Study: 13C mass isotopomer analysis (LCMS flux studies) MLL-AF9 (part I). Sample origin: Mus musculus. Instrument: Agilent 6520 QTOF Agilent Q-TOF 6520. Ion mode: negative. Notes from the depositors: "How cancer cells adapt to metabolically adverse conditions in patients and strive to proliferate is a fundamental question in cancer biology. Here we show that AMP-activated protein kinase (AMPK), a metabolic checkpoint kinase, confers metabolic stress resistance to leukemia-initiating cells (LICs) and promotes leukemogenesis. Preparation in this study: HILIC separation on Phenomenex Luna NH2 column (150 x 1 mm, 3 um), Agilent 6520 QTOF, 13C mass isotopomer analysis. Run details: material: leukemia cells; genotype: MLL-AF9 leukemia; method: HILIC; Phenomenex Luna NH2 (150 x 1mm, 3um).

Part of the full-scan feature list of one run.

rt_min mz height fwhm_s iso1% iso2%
2.72 712.458 1.2e3 15 - -
2.73 397.158 1.2e3 6 - -
2.75 765.473 2.1e3 9 - -
2.75 383.142 1.5e3 8 - -
2.75 762.501 1.3e3 34 - -
2.75 776.544 1.1e3 22 - -
2.75 332.917 1.1e3 21 - -
2.77 768.540 3.0e3 33 - -
2.77 526.291 2.4e3 9 45 -
2.77 787.518 1.8e3 24 - -
2.77 198.954 1.7e3 51 - -
2.77 286.910 1.7e3 56 - -
2.77 795.535 1.4e3 17 - -
2.77 814.533 1.2e3 27 - -
2.78 303.229 2.6e3 10 - -
2.78 251.132 2.5e3 9 - -
2.78 736.474 2.1e3 20 - -
2.78 312.908 1.9e3 30 - -
2.78 528.303 1.6e3 8 52 -
2.78 788.524 1.5e3 17 - -
2.78 154.946 1.4e3 67 - -
2.78 766.513 1.3e3 12 - -
2.78 761.505 1.2e3 9 - -
2.80 312.907 2.0e3 27 - -
2.80 789.532 1.8e3 24 68 -
2.80 558.239 1.4e3 9 - -
2.80 407.152 1.2e3 10 - -
2.82 844.615 2.4e3 16 - -
2.82 806.547 1.9e3 16 - -
2.82 504.302 1.7e3 7 - -
2.82 685.450 1.3e3 5 - -
2.82 875.609 1.2e3 35 - -
2.82 288.907 1.2e3 21 - -
2.83 302.065 3.9e3 23 32 45
2.83 767.495 3.1e3 11 - -
2.83 488.315 3.0e3 10 - -
2.83 208.933 2.7e3 63 - -
2.83 369.126 1.7e3 8 - -
2.83 555.239 1.7e3 7 - -
2.83 832.562 1.6e3 32 - -
